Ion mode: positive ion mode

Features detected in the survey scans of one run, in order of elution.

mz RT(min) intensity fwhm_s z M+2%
515.156 4.95 1.9e1 3 - -
567.169 4.96 3.0e1 3 - -
184.975 4.96 1.0e1 3 - -
183.199 4.96 1.2e1 3 - -
111.518 4.96 9.7e0 7 - -
236.944 4.97 6.1e0 4 - -
114.971 4.98 1.2e1 7 - -
802.239 4.99 2.0e1 5 - -
273.170 4.99 1.5e1 5 - -
169.981 4.99 1.4e1 16 - -
391.287 4.99 4.6e0 5 - -
111.987 5.01 1.6e1 7 - -
803.211 5.01 1.0e1 4 - -
171.995 5.01 1.2e1 8 - -
594.274 5.03 1.1e1 7 - -
143.954 5.03 8.1e0 5 - -
656.209 5.03 7.1e0 4 - -
569.312 5.04 2.6e1 6 - -
757.183 5.04 6.1e0 3 - -
182.983 5.06 2.0e1 4 - -
117.937 5.06 9.9e0 5 - -
149.956 5.06 5.1e0 4 - -
131.085 5.07 1.2e1 3 - -
111.521 5.08 7.1e0 11 - -
112.019 5.10 1.6e1 3 - -
115.971 5.10 1.3e1 6 - -
111.988 5.11 1.9e1 7 - -
442.231 5.11 1.5e1 4 - -
142.963 5.11 6.1e0 5 - -
100.510 5.12 1.5e1 4 - -
131.972 5.12 6.1e0 4 - -
569.195 5.13 2.6e1 4 - -
552.261 5.14 3.4e1 6 - -
154.996 5.15 1.2e1 4 - -
594.287 5.16 2.0e1 10 - -
145.928 5.16 1.3e1 3 - -
158.006 5.17 2.0e1 5 - -
742.195 5.17 1.2e1 3 - -
100.505 5.17 9.1e0 3 - -
775.228 5.17 3.0e0 5 - -
114.971 5.17 1.1e1 4 - -
124.958 5.17 5.1e0 4 - -
111.980 5.19 2.0e1 5 - -
141.958 5.20 3.5e1 4 - -
550.238 5.21 1.8e1 4 - -
115.967 5.21 1.2e1 4 - -
112.954 5.21 1.1e1 8 - -
123.048 5.23 2.0e1 3 - -
778.261 5.23 9.1e0 3 - -
182.988 5.24 7.5e0 5 - -
177.055 5.24 7.1e0 3 - -
171.996 5.25 1.1e1 9 - -
141.962 5.26 3.6e1 6 - -
100.508 5.27 9.0e0 9 - -
611.190 5.27 6.1e0 4 - -
143.046 5.27 4.1e0 4 - -
498.067 5.28 1.2e1 5 - -
184.984 5.28 8.5e0 6 - -
171.149 5.28 5.1e0 5 - -
114.078 5.28 4.1e0 4 - -
829.181 5.29 3.8e1 5 - -
141.959 5.29 3.7e1 6 - -
830.174 5.29 2.3e1 4 - -
1007.239 5.29 1.5e1 3 - -
110.018 5.29 1.5e1 10 - -
632.116 5.29 9.1e0 3 - -
1036.189 5.29 7.1e0 3 - -
637.055 5.29 6.1e0 3 - -
577.138 5.29 4.1e0 5 - -
102.035 5.30 6.4e0 4 - -
112.019 5.31 1.7e1 4 - -
215.188 5.33 2.3e1 2 - -
816.187 5.33 9.1e0 3 - -
111.984 5.34 2.0e1 5 - -
141.963 5.34 3.6e1 7 - -
112.961 5.34 1.2e1 4 - -
158.007 5.35 2.0e1 6 - -
195.140 5.35 1.6e1 4 - -
140.950 5.36 5.1e0 5 - -
159.965 5.38 1.3e1 9 - -
100.512 5.38 1.2e1 4 - -
495.126 5.39 1.5e1 2 - -
520.230 5.39 1.5e1 8 - -
114.973 5.41 1.5e1 6 - -
111.523 5.42 7.1e0 8 - -
235.178 5.42 3.0e0 4 - -
112.016 5.44 2.7e1 10 - -
143.959 5.45 1.2e1 3 - -
720.216 5.46 1.6e1 4 - -
169.980 5.47 1.4e1 10 - -
392.260 5.47 1.2e1 4 - -
110.023 5.49 1.5e1 3 - -
159.962 5.50 1.6e1 5 - -
140.954 5.50 4.1e0 7 - -
115.966 5.50 1.8e1 15 - -
112.967 5.50 1.2e1 5 - -
126.953 5.50 7.1e0 5 - -
113.012 5.50 4.1e0 6 - -
745.204 5.51 2.9e1 4 - -
100.511 5.51 1.3e1 15 - -
671.204 5.51 1.1e1 3 - -
102.013 5.51 1.0e1 8 - -
773.219 5.51 7.1e0 4 - -
111.983 5.53 1.7e1 8 - -
143.961 5.53 1.2e1 4 - -
786.203 5.54 5.1e0 4 - -
156.967 5.55 1.3e1 11 - -
236.945 5.56 1.0e1 5 - -
186.960 5.56 4.1e1 11 - -
112.517 5.58 8.0e0 4 - -
110.021 5.59 1.7e1 3 - -
171.995 5.59 1.4e1 6 - -
143.957 5.59 1.2e1 6 - -
124.953 5.59 4.1e0 6 - -
497.207 5.60 8.1e0 3 - -
117.958 5.61 7.1e0 4 - -
660.191 5.62 3.2e1 4 - -
221.957 5.62 3.0e0 5 - -
112.963 5.64 1.7e1 8 - -
236.176 5.64 8.1e0 5 - -
100.011 5.64 6.1e0 3 - -
803.225 5.67 2.5e1 3 - -
166.000 5.67 3.0e0 4 - -
741.200 5.69 3.6e1 4 - -
567.164 5.70 2.5e1 4 - -
111.986 5.71 1.6e1 12 - -
112.521 5.71 4.1e0 6 - -
102.038 5.73 5.1e0 4 - -
110.018 5.74 1.7e1 3 - -
171.997 5.74 1.4e1 6 - -
128.951 5.75 4.2e1 8 - -
124.959 5.75 4.1e0 4 - -
145.929 5.76 1.4e1 6 - -
100.506 5.77 1.1e1 6 - -
115.969 5.78 1.9e1 4 - -
579.141 5.79 2.7e1 4 - -
143.964 5.79 7.7e0 5 - -
131.967 5.79 6.1e0 2 - -
114.974 5.80 1.5e1 6 - -
111.519 5.81 1.0e1 5 - -
111.524 5.82 1.1e1 7 - -
303.871 5.82 7.1e0 5 - -
149.955 5.83 1.2e1 2 - -
227.027 5.85 2.0e1 3 - -
176.978 5.85 6.1e0 4 - -
112.015 5.88 2.9e1 17 - -
143.960 5.89 1.2e1 8 - -
208.937 5.89 6.1e0 3 - -
237.955 5.89 3.1e1 4 - -
121.030 5.90 1.5e1 4 - -
100.508 5.91 1.5e1 3 - -
145.932 5.92 1.4e1 6 - -
117.936 5.93 1.3e1 6 - -
156.970 5.93 1.3e1 6 - -
717.204 5.94 7.1e0 4 - -
169.985 5.96 1.5e1 5 - -
742.231 5.96 5.1e0 5 - -
115.967 5.97 1.6e1 4 - -
1142.917 5.97 4.1e0 4 - -
1713.778 5.99 5.1e0 5 - -
687.187 6.00 1.2e1 6 - -
171.992 6.00 1.3e1 7 - -
143.967 6.00 9.5e0 5 - -
199.980 6.00 6.1e0 6 - -
184.990 6.01 9.4e0 4 - -
187.964 6.01 8.1e0 7 - -
154.986 6.02 2.0e1 7 - -
112.517 6.02 6.9e0 6 - -
100.015 6.02 4.1e0 5 - -
699.191 6.05 4.1e1 4 - -
114.974 6.05 1.4e1 6 - -
241.884 6.05 1.2e1 7 - -
126.957 6.05 9.1e0 5 - -
100.012 6.05 9.1e0 4 - -
149.954 6.08 1.0e1 8 - -
158.001 6.11 1.8e1 7 - -
115.964 6.11 1.3e1 4 - -
112.017 6.15 2.8e1 17 - -
154.987 6.16 1.4e1 4 - -
171.995 6.16 1.4e1 6 - -
112.520 6.17 7.1e0 4 - -
139.992 6.18 1.1e1 7 - -
182.976 6.19 1.9e1 8 - -
111.986 6.19 1.9e1 8 - -
117.938 6.20 1.2e1 4 - -
824.348 6.23 1.1e1 3 - -
169.975 6.26 1.7e1 3 - -
112.018 6.27 2.5e1 4 1 -
172.000 6.27 1.4e1 6 - -
115.968 6.28 1.3e1 8 - -
115.965 6.29 1.8e1 7 - -
187.953 6.29 7.1e0 4 - -
178.997 6.29 3.0e0 4 - -
430.129 6.30 3.9e1 4 - -
111.981 6.30 1.6e1 2 - -
241.887 6.30 1.2e1 5 - -
179.148 6.31 1.5e1 2 - -
171.995 6.31 1.4e1 5 - -
481.316 6.32 2.3e1 5 - -
669.180 6.33 3.7e1 4 - -
110.021 6.33 1.8e1 12 - -
143.034 6.35 7.1e0 3 - -
169.978 6.36 1.9e1 6 - -
111.983 6.37 2.2e1 7 - -
112.958 6.37 8.0e0 3 - -
258.894 6.38 1.6e1 6 - -
112.016 6.38 2.8e1 11 - -
102.013 6.38 1.1e1 4 - -
547.293 6.40 2.4e1 4 - -
115.964 6.41 1.4e1 3 - -
143.967 6.41 1.2e1 2 - -
101.508 6.41 6.1e0 3 - -
149.954 6.43 1.2e1 5 - -
127.972 6.43 4.1e0 3 - -
154.986 6.44 1.4e1 5 - -
111.519 6.44 9.8e0 5 - -
241.884 6.44 1.3e1 4 - -
303.889 6.44 9.7e0 3 - -
284.075 6.44 7.1e0 5 - -
101.008 6.44 3.0e0 5 - -
195.145 6.45 1.0e1 5 - -
868.300 6.46 3.0e0 4 - -
114.072 6.48 5.1e0 6 - -
479.192 6.48 3.0e0 3 - -
111.516 6.49 1.1e1 3 - -
141.002 6.49 3.0e0 4 - -
259.901 6.49 4.1e0 3 - -
141.960 6.51 4.2e1 22 - -
115.968 6.51 1.5e1 9 - -
275.892 6.51 6.1e0 5 - -
1462.390 6.51 3.0e0 5 - -
149.952 6.52 8.1e0 4 - -
113.015 6.53 5.1e0 4 - -
102.093 6.53 4.1e0 3 - -
169.977 6.54 1.7e1 3 - -
163.101 6.55 4.8e0 6 - -
171.996 6.56 1.4e1 5 - -
243.872 6.56 3.0e0 4 - -
145.929 6.57 1.4e1 6 - -
130.009 6.58 1.1e1 7 - -
142.960 6.60 6.1e0 5 - -
257.220 6.60 4.1e0 3 - -
114.973 6.60 1.5e1 5 - -
178.986 6.60 3.0e0 4 - -
143.958 6.61 1.1e1 4 - -
303.889 6.61 1.1e1 4 - -
208.940 6.62 9.1e0 5 - -
153.008 6.63 4.1e0 3 - -
112.516 6.64 7.1e0 5 - -
226.095 6.64 3.0e0 3 - -
158.009 6.65 1.5e1 5 - -
113.019 6.65 5.1e0 4 - -
982.936 6.65 3.0e0 6 - -
145.936 6.65 1.4e1 8 - -
171.995 6.67 1.6e1 3 - -
139.982 6.67 1.3e1 7 - -
115.966 6.68 1.8e1 5 - -
110.524 6.69 4.1e0 5 - -
102.133 6.69 3.0e0 5 - -
100.509 6.70 1.8e1 30 - -
130.011 6.70 6.5e0 6 - -
156.995 6.71 8.1e0 5 - -
102.091 6.71 6.2e0 2 - -
184.986 6.71 1.8e1 6 - -
131.970 6.71 5.1e0 5 - -
112.519 6.71 4.7e0 2 - -
117.933 6.74 8.0e0 3 - -
262.862 6.74 4.1e0 6 - -
145.927 6.75 1.1e1 4 - -
126.956 6.75 8.3e0 3 - -
102.126 6.75 5.1e0 4 - -
111.984 6.76 2.3e1 10 - -
143.959 6.77 1.2e1 8 - -
100.508 6.78 2.1e1 19 - -
100.011 6.78 5.1e0 5 - -
171.995 6.79 1.7e1 7 - -
102.015 6.79 1.2e1 5 - -
158.004 6.80 2.7e1 10 - -
115.970 6.80 1.5e1 3 - -
110.520 6.81 4.1e0 5 - -
117.957 6.82 1.4e1 4 - -
145.932 6.82 1.4e1 4 - -
356.092 6.82 4.1e0 4 - -
101.007 6.82 3.0e0 4 - -
114.073 6.83 5.1e0 3 - -
139.023 6.84 4.8e0 11 - -
633.224 6.84 3.0e0 3 - -
115.965 6.85 1.7e1 6 - -
124.959 6.85 4.1e0 6 - -
112.520 6.86 6.1e0 4 - -
112.959 6.87 2.3e1 2 - -
110.019 6.87 2.3e1 26 - -
114.970 6.87 1.5e1 6 - -
391.299 6.87 5.1e0 7 - -
139.992 6.88 1.2e1 4 - -
176.968 6.90 7.1e0 3 - -
111.521 6.92 1.1e1 8 - -
158.004 6.93 2.2e1 10 - -
242.882 6.93 4.1e0 7 - -
138.969 6.93 5.6e0 6 - -
111.521 6.94 1.1e1 8 - -
110.019 6.95 2.7e1 13 - -
143.043 6.96 5.1e0 7 - -
124.956 6.97 7.1e0 4 - -
116.975 6.97 3.0e0 7 - -
171.991 6.98 2.0e1 8 - -
112.518 6.98 6.8e0 8 - -
102.013 6.98 1.1e1 5 - -
497.144 6.99 3.9e1 2 - -
130.005 7.00 1.1e1 6 - -
102.033 7.00 7.1e0 4 - -
111.984 7.01 1.9e1 5 - -
149.962 7.01 1.2e1 5 - -
137.985 7.01 7.5e0 6 - -
467.272 7.01 7.1e0 9 - -
100.011 7.01 6.1e0 6 - -
126.955 7.02 9.1e0 3 - -
102.124 7.02 3.0e0 2 - -
169.986 7.04 2.6e1 5 - -
112.955 7.04 1.5e1 3 - -
112.018 7.04 2.8e1 5 - -
241.891 7.04 1.4e1 6 - -
158.002 7.06 1.9e1 5 - -
130.010 7.06 1.3e1 5 - -
165.980 7.06 5.1e0 3 - -
111.519 7.07 1.2e1 10 - -
145.930 7.08 1.5e1 4 - -
601.312 7.08 1.1e1 4 - -
139.993 7.09 1.3e1 5 - -
102.130 7.09 4.1e0 3 - -
115.967 7.09 1.5e1 4 - -
236.944 7.09 7.1e0 4 - -
528.152 7.10 3.6e1 4 - -
169.973 7.11 1.5e1 7 - -
330.080 7.11 1.2e1 4 - -
143.047 7.11 4.1e0 5 - -
114.074 7.12 7.1e0 5 - -
213.151 7.14 3.7e1 4 - -
257.195 7.14 3.7e1 5 - -
346.261 7.14 3.0e1 6 - -
159.120 7.14 2.8e1 4 - -
311.221 7.14 2.6e1 4 - -
113.020 7.14 6.1e0 5 - -
196.145 7.15 2.4e1 4 - -
680.445 7.15 1.8e1 4 - -
121.110 7.15 5.1e0 3 - -
565.346 7.15 3.0e0 3 - -
167.146 7.15 1.5e1 3 - -
163.040 7.16 1.2e1 4 - -
557.162 7.18 1.4e1 4 - -
708.360 7.18 1.1e1 3 - -
199.996 7.18 8.1e0 3 - -
102.032 7.18 6.2e0 3 - -
156.962 7.20 1.6e1 5 - -
139.988 7.20 1.1e1 5 - -
187.960 7.20 5.1e0 6 - -
141.961 7.20 3.7e1 4 - -
111.521 7.22 1.3e1 13 - -
153.985 7.22 5.1e0 7 - -
112.955 7.25 1.0e1 8 - -
143.960 7.26 1.1e1 3 - -
117.938 7.26 6.3e0 6 - -
102.027 7.26 6.1e0 4 - -
140.995 7.26 5.0e0 4 - -
165.981 7.26 4.1e0 4 - -
169.978 7.27 1.6e1 6 - -
143.956 7.28 8.2e0 4 - -
110.018 7.29 2.5e1 22 - -
113.021 7.29 5.1e0 5 - -
131.969 7.31 4.1e0 4 - -
112.514 7.31 9.1e0 7 - -
102.015 7.31 8.1e0 7 - -
158.005 7.32 2.1e1 10 - -
100.009 7.32 5.1e0 3 - -
154.994 7.33 2.0e1 10 - -
115.967 7.34 1.6e1 17 - -
110.521 7.34 6.1e0 8 - -
145.931 7.35 1.8e1 5 - -
139.988 7.36 2.0e1 8 - -
303.886 7.36 7.1e0 6 - -
131.979 7.36 5.1e0 5 - -
101.511 7.37 3.0e0 5 - -
323.012 7.37 3.0e0 3 - -
115.964 7.40 1.3e1 6 - -
113.016 7.40 7.1e0 4 - -
401.200 7.40 6.8e0 3 - -
101.511 7.40 3.0e0 5 - -
321.900 7.42 5.1e0 6 - -
159.964 7.43 1.5e1 8 - -
101.504 7.43 3.0e0 6 - -
112.016 7.44 4.0e1 66 - -
112.959 7.44 2.2e1 3 - -
165.984 7.44 6.1e0 8 - -
306.881 7.44 3.0e0 6 - -
101.074 7.45 5.1e0 3 - -
130.009 7.46 1.0e1 7 - -
113.011 7.46 6.1e0 6 - -
126.956 7.46 5.3e0 5 - -
111.982 7.47 2.4e1 19 - -
140.952 7.48 5.1e0 10 - -
